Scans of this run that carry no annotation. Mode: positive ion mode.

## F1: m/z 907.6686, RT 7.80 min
907.667[999]
905.656[215]
184.076[23]
294.929[18]
315.200[18]
378.907[17]
264.261[15]
645.609[15]
264.009[15]
287.199[15]
652.603[15]
905.428[14]
779.625[13]
377.017[13]

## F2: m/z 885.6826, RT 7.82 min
777.614[999]
795.631[836]
813.644[623]
778.620[549]
796.635[522]
831.651[286]
814.652[277]
379.298[227]
779.630[174]
797.645[172]
253.194[156]
832.637[139]
377.281[123]
397.309[114]

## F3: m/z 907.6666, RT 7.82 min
907.663[999]
905.655[104]
905.548[38]
184.073[20]
905.493[19]
790.590[18]
226.953[14]
779.629[12]
905.458[12]
835.664[12]
848.607[11]
904.800[10]
245.987[10]
403.795[10]

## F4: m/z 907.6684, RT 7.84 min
907.655[999]
905.652[99]
226.958[31]
905.570[30]
184.080[25]
652.578[25]
319.241[23]
223.144[21]
755.590[21]
790.523[20]
300.301[19]
453.775[19]
779.578[19]
319.133[19]

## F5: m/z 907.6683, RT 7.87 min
907.666[999]
905.652[20]
184.076[14]
905.554[10]
796.623[5]

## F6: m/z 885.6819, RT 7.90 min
777.620[999]
795.631[937]
813.641[574]
778.622[558]
796.631[556]
814.646[328]
831.652[246]
779.626[198]
379.300[188]
797.636[173]
832.652[122]
381.313[103]
815.650[95]
253.193[85]

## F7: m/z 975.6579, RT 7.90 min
907.665[999]
908.662[480]
909.668[279]
975.659[166]
909.612[129]
835.676[93]
184.066[70]
362.944[69]
226.946[64]
165.000[63]
776.566[63]
908.565[55]
158.974[50]
907.469[49]

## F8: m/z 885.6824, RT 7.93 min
795.629[999]
777.618[992]
796.633[594]
778.625[577]
813.640[553]
814.641[415]
379.293[281]
831.647[210]
779.631[195]
797.632[178]
832.656[168]
397.312[149]
253.196[143]
381.313[132]

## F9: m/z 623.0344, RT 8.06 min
623.032[999]
540.004[985]
477.990[307]
475.990[284]
558.021[279]
393.973[274]
455.988[250]
415.975[172]
541.012[159]
413.979[154]
331.949[152]
289.942[106]
333.953[78]
353.946[77]

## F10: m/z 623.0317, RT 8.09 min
540.006[999]
623.032[907]
477.990[405]
558.019[346]
475.994[283]
455.984[231]
393.971[222]
331.948[204]
415.970[172]
351.962[158]
413.972[117]
541.015[89]
457.981[88]
204.975[84]

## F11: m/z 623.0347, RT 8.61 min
540.005[999]
623.026[865]
393.973[394]
477.990[334]
558.025[316]
455.988[306]
475.988[234]
415.969[184]
331.949[157]
413.975[112]
541.010[102]
216.920[91]
226.943[89]
289.934[84]

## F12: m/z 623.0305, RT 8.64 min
540.004[999]
623.031[738]
477.992[395]
558.020[289]
455.983[280]
331.954[190]
393.975[189]
475.989[154]
413.972[123]
415.978[121]
226.951[91]
287.954[84]
351.960[82]
539.926[80]

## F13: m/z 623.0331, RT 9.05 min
540.006[999]
623.031[830]
226.951[464]
477.997[423]
475.997[366]
216.922[356]
558.009[354]
393.973[350]
413.973[270]
477.958[227]
455.992[207]
415.976[181]
158.967[167]
352.802[141]

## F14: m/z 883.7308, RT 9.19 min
883.734[999]
226.952[355]
599.465[119]
305.194[114]
336.922[95]
613.477[93]
158.966[89]
200.951[89]
226.926[87]
319.230[79]
270.979[76]
232.910[71]
216.917[66]
161.141[59]

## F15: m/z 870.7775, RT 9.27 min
226.950[999]
200.951[266]
158.971[242]
362.924[143]
270.982[108]
336.932[85]
256.963[75]
396.884[70]
464.897[70]
328.897[69]
392.894[69]
294.937[68]
252.874[67]
362.850[65]

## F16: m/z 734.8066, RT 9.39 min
226.951[999]
158.964[522]
200.950[198]
362.927[99]
270.973[98]
190.929[97]
135.008[80]
336.919[79]
731.545[76]
216.932[69]
184.078[69]
186.080[67]
570.389[66]
673.446[63]

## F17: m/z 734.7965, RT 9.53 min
226.955[999]
200.953[575]
158.965[466]
135.006[136]
216.925[133]
294.939[105]
270.979[96]
326.909[75]
161.015[74]
336.936[72]
395.214[72]
176.069[67]
226.900[67]
227.954[65]

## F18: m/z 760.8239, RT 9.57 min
226.951[999]
216.924[589]
184.075[198]
158.963[185]
218.924[149]
352.897[123]
200.949[118]
227.953[100]
391.211[94]
354.882[87]
420.880[72]
362.936[72]
691.467[57]
284.945[56]

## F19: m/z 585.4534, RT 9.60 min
585.447[999]
529.385[133]
453.263[125]
226.952[111]
176.067[107]
244.982[71]
158.961[68]
247.097[60]
184.894[57]
216.911[57]
280.987[48]
453.198[47]
519.237[47]
457.263[46]

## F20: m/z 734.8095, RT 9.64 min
226.953[999]
158.965[308]
200.954[243]
362.929[98]
120.990[82]
134.998[74]
294.927[72]
433.005[63]
184.067[56]
227.958[56]
201.952[55]
134.002[50]
392.849[50]
230.006[49]

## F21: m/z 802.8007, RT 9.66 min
226.953[999]
200.955[186]
362.920[186]
294.939[125]
430.898[120]
158.971[112]
336.917[71]
394.869[68]
266.968[64]
326.902[62]
135.989[59]
158.930[58]
430.936[56]
270.936[55]

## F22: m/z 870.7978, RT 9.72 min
226.951[999]
362.916[175]
158.966[122]
294.937[110]
200.955[106]
430.907[105]
319.223[85]
216.925[77]
394.878[64]
420.904[57]
135.010[56]
269.973[56]
207.055[46]
598.831[44]

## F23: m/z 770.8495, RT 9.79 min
226.950[999]
158.965[161]
362.922[154]
216.925[92]
200.951[52]
294.947[47]
430.907[42]
292.956[33]
296.964[30]
227.950[30]
217.057[23]
218.907[23]
218.929[23]
503.320[22]

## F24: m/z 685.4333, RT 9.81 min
685.433[999]

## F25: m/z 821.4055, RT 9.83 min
685.444[999]
686.438[513]
226.953[406]
216.924[283]
158.963[201]
687.447[129]
430.869[92]
686.309[85]
149.016[75]
200.939[71]
206.882[66]
352.891[65]
685.261[65]
559.507[60]

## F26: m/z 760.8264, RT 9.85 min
226.954[999]
216.923[530]
158.962[187]
218.921[163]
200.953[145]
354.886[145]
352.878[122]
184.074[119]
294.937[115]
352.901[114]
362.929[100]
101.078[96]
420.890[96]
217.071[78]

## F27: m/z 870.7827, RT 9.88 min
226.951[999]
158.966[208]
270.977[178]
200.954[151]
362.927[139]
498.908[109]
326.895[101]
216.918[95]
430.909[95]
135.008[91]
559.509[79]
396.878[77]
258.935[68]
294.936[68]

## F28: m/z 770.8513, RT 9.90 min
226.951[999]
294.943[110]
158.954[106]
430.911[86]
362.909[60]
184.072[24]
216.908[23]
404.915[21]

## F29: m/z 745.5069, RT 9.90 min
200.951[999]
226.957[315]
135.006[236]
336.921[179]
270.978[170]
216.921[156]
158.959[118]
404.906[85]
472.945[75]
742.480[73]
686.444[73]
202.951[70]
685.429[68]
228.955[59]

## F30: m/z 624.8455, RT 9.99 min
622.032[999]
226.951[273]
216.923[233]
540.004[204]
623.024[152]
158.965[126]
477.995[88]
416.966[80]
558.021[78]
475.996[62]
149.022[55]
621.807[46]
353.946[45]
455.984[41]

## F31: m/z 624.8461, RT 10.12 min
622.024[999]
226.953[365]
216.922[350]
623.021[267]
158.960[229]
540.008[222]
621.895[88]
200.956[85]
353.958[54]
352.906[50]
226.904[47]
477.974[46]
218.922[46]
475.974[45]

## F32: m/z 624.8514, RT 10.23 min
622.024[999]
226.951[394]
216.922[341]
158.965[270]
623.035[203]
540.006[183]
331.945[90]
621.867[83]
218.924[71]
135.008[66]
455.981[62]
477.981[52]
457.979[47]
539.931[46]

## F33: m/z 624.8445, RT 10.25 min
622.027[999]
226.952[426]
216.926[372]
158.967[294]
623.042[238]
540.005[233]
477.999[104]
311.295[83]
475.984[75]
216.891[66]
415.965[57]
354.893[54]
240.940[50]
200.952[46]

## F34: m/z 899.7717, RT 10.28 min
226.954[999]
899.765[583]
216.922[342]
897.723[156]
362.922[140]
420.884[126]
294.943[113]
270.966[110]
422.880[102]
158.964[92]
352.881[86]
284.930[76]
321.244[72]
296.087[72]

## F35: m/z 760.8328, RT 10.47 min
226.952[999]
216.919[438]
158.966[274]
218.923[173]
200.953[171]
184.076[157]
294.939[115]
354.892[92]
216.890[80]
336.925[78]
420.872[71]
312.983[69]
298.937[64]
352.898[63]

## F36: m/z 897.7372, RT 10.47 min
226.952[999]
216.927[236]
362.926[204]
352.898[132]
420.892[122]
420.872[120]
294.924[112]
321.238[94]
354.873[92]
488.878[90]
158.966[87]
615.490[76]
490.932[72]
284.912[72]

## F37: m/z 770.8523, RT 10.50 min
226.952[999]
158.968[132]
362.926[108]
430.922[64]
294.944[55]
362.883[34]
226.901[27]
200.956[26]
227.949[24]

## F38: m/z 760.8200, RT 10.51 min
226.950[999]
216.921[478]
200.950[225]
294.942[212]
218.922[200]
158.964[192]
270.965[158]
352.893[140]
420.879[130]
430.913[109]
336.932[87]
227.959[60]
184.075[59]
268.971[58]

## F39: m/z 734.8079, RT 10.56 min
226.954[999]
362.930[156]
158.961[145]
200.955[88]
294.935[84]
228.960[62]
270.978[55]
216.915[53]
256.961[52]
354.907[41]
323.165[40]
397.937[40]
184.078[39]
257.843[36]

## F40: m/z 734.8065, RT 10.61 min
226.951[999]
158.964[262]
270.981[137]
135.003[114]
294.938[93]
362.928[82]
200.948[66]
566.863[65]
243.945[63]
336.936[60]
324.905[59]
200.969[51]
184.081[49]
465.010[46]

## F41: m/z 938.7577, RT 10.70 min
226.952[999]
362.926[239]
294.938[194]
226.920[185]
404.913[148]
430.903[129]
216.921[118]
200.956[117]
362.890[104]
871.701[84]
227.940[74]
158.969[69]
936.607[67]
336.925[67]

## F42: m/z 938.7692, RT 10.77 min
226.949[999]
362.927[218]
430.908[151]
362.886[130]
270.971[121]
158.968[104]
336.921[95]
498.901[90]
871.730[85]
770.852[70]
936.623[69]
243.935[65]
872.717[65]
200.958[58]

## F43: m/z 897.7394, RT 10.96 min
897.736[999]
226.951[771]
319.224[343]
158.965[161]
352.895[160]
579.533[144]
321.225[141]
336.919[134]
641.501[128]
294.937[119]
362.923[112]
135.005[108]
430.896[102]
200.955[100]

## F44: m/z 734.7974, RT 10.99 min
226.952[999]
158.965[286]
294.937[127]
200.948[101]
243.946[91]
362.913[74]
270.981[65]
392.880[61]
158.923[57]
365.188[56]
324.906[54]
162.050[51]
286.945[51]
256.959[50]

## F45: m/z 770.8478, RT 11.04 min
226.951[999]
158.966[253]
362.928[154]
430.912[105]
362.905[89]
294.932[82]
227.954[35]
386.981[22]

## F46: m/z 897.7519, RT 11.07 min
897.749[999]
226.947[506]
319.212[245]
270.977[158]
321.233[128]
319.175[118]
613.483[118]
200.955[116]
430.911[108]
352.893[100]
158.969[87]
615.492[85]
216.910[82]
420.873[81]

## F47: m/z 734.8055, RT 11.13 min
226.951[999]
158.963[164]
362.924[154]
227.957[105]
294.932[105]
324.900[73]
363.926[66]
664.995[66]
226.897[63]
329.016[61]
187.986[55]
243.934[54]
260.939[53]
312.994[53]

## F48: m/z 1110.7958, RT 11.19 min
226.953[999]
430.910[542]
362.921[399]
498.890[370]
566.888[288]
702.855[108]
158.965[100]
294.931[88]
431.912[84]
634.895[80]
770.857[78]
634.835[73]
566.763[69]
270.978[67]

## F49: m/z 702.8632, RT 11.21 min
226.950[999]
158.965[321]
362.926[101]
294.938[36]
227.953[36]
430.920[25]
228.951[23]
129.990[22]

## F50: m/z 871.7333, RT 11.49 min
226.950[999]
158.961[316]
294.945[219]
362.918[216]
321.239[194]
430.899[102]
293.199[78]
256.961[73]
498.892[67]
551.506[67]
527.413[66]
615.519[63]
149.028[61]
243.945[60]

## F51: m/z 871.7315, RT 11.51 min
226.951[999]
871.743[317]
362.914[220]
430.916[190]
158.965[143]
270.976[99]
615.472[86]
200.959[85]
227.954[80]
498.897[70]
566.849[65]
294.942[60]
326.958[56]
309.247[55]

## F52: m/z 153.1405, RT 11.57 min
153.140[999]
125.106[103]
138.116[49]

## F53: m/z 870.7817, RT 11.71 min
226.951[999]
362.929[243]
227.960[125]
430.881[117]
294.939[117]
158.975[97]
311.923[91]
532.947[70]
390.944[68]
587.430[67]
158.952[66]
296.938[62]
616.493[61]
322.971[56]

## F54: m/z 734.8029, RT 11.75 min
226.955[999]
158.966[380]
294.932[126]
362.928[76]
216.924[68]
270.966[60]
120.992[52]
430.918[51]
343.216[50]
530.945[46]
172.960[44]

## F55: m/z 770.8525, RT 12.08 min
226.952[999]
158.965[188]
362.927[132]
294.937[78]
430.909[52]
227.952[52]
228.954[28]

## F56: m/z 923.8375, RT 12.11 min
226.950[999]
362.929[346]
243.942[287]
430.916[168]
158.961[163]
447.893[148]
379.898[140]
294.933[116]
515.883[84]
216.915[73]
228.955[68]
864.737[63]
336.931[62]
576.298[59]

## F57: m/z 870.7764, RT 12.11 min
226.951[999]
158.966[150]
362.928[148]
270.982[124]
227.958[120]
226.902[114]
158.948[106]
200.949[102]
294.923[93]
430.904[58]
868.643[49]
216.927[49]
420.892[46]
324.997[45]

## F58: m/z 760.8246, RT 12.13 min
226.951[999]
216.923[512]
200.954[279]
294.942[254]
158.964[202]
336.926[139]
218.919[131]
184.078[128]
352.901[113]
418.950[77]
352.874[77]
422.874[73]
268.932[64]
488.889[59]

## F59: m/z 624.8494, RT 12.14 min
622.028[999]
200.956[210]
216.918[188]
623.041[182]
158.965[144]
226.953[138]
540.002[135]
393.973[81]
291.931[65]
477.981[62]
413.988[52]
621.856[46]
539.950[45]
558.031[42]

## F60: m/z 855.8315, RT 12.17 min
226.951[999]
243.931[188]
158.963[139]
362.932[114]
200.959[98]
310.931[95]
379.906[89]
294.938[82]
311.935[81]
472.891[64]
184.073[61]
447.909[58]
514.909[55]
216.920[53]

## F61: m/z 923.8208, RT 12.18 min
226.952[999]
243.938[246]
447.894[143]
379.919[135]
158.961[124]
430.905[102]
311.923[101]
362.925[100]
200.955[79]
228.960[77]
227.958[60]
378.907[56]
472.907[51]
310.904[50]

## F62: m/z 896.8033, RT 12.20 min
226.950[999]
362.922[166]
352.887[163]
200.955[152]
430.912[145]
158.966[136]
216.921[134]
218.922[107]
488.873[102]
421.890[93]
336.927[89]
560.262[81]
430.868[80]
420.862[80]

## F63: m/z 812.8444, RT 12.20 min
184.072[999]
226.950[619]
336.921[512]
200.952[390]
404.902[259]
472.894[212]
158.968[172]
430.913[121]
540.883[105]
270.978[89]
243.947[81]
608.868[79]
268.936[72]
264.271[60]

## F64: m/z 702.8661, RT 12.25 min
226.952[999]
158.966[179]
362.923[115]
430.915[57]
294.937[39]
227.955[31]

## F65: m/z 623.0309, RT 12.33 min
540.002[999]
623.031[886]
477.990[474]
558.013[390]
540.990[259]
393.973[234]
476.000[201]
415.979[191]
413.965[187]
331.949[159]
457.975[151]
415.947[140]
455.990[138]
289.938[128]

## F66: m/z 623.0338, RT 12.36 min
540.004[999]
623.030[914]
477.991[450]
558.018[374]
415.973[192]
393.966[191]
455.981[165]
475.989[161]
331.945[154]
539.924[130]
541.010[128]
413.969[124]
559.000[105]
351.943[81]

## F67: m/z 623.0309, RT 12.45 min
540.007[999]
623.034[966]
477.988[328]
558.017[311]
393.972[200]
475.995[190]
455.989[184]
413.976[140]
415.975[117]
541.002[100]
331.957[96]
351.956[73]
289.945[65]
352.954[59]

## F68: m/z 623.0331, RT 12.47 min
623.032[999]
540.006[994]
477.988[403]
558.018[332]
393.971[214]
475.991[209]
455.985[193]
415.974[151]
413.973[144]
541.012[124]
351.964[103]
331.950[82]
125.996[67]
289.944[60]

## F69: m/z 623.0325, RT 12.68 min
540.005[999]
623.032[902]
477.989[405]
558.016[333]
475.994[264]
393.970[213]
455.988[213]
413.974[167]
541.012[152]
331.953[129]
415.972[127]
289.943[98]
351.961[81]
353.954[62]

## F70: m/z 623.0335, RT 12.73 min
540.006[999]
623.032[903]
477.990[393]
558.016[363]
393.972[233]
475.994[196]
455.989[192]
413.975[143]
415.971[134]
541.009[121]
331.954[120]
351.959[85]
289.944[77]
287.946[67]

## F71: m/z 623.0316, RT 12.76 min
540.007[999]
623.032[890]
477.990[418]
558.016[334]
393.969[244]
455.989[223]
475.992[202]
413.978[152]
541.008[129]
331.951[124]
415.974[123]
351.957[87]
289.944[80]
457.984[74]

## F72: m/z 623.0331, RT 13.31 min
540.006[999]
623.031[888]
477.990[374]
558.017[307]
475.992[210]
455.987[208]
393.971[205]
415.975[148]
413.975[148]
331.954[134]
541.007[118]
351.960[95]
457.982[73]
289.944[65]

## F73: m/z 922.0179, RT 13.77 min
922.019[999]
301.148[102]
305.102[60]
308.957[50]
552.763[50]

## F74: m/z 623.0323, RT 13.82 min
540.005[999]
623.032[883]
477.989[374]
558.016[321]
455.987[239]
393.968[229]
475.993[225]
415.972[175]
413.976[169]
541.010[134]
331.955[123]
289.944[95]
351.962[72]
457.985[52]

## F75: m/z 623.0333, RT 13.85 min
540.005[999]
623.032[895]
477.988[361]
558.018[342]
475.993[247]
393.969[240]
455.988[200]
415.972[149]
413.977[135]
331.954[133]
541.011[128]
351.959[93]
289.944[85]
457.982[68]

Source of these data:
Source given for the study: animalia
Acquired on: maXis
Preparation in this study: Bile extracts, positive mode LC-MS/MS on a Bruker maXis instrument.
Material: bile
Method: positive mode LC-MS/MS, maXis
Data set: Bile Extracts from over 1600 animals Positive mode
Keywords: Bile Acids, Animals, Bile Salts
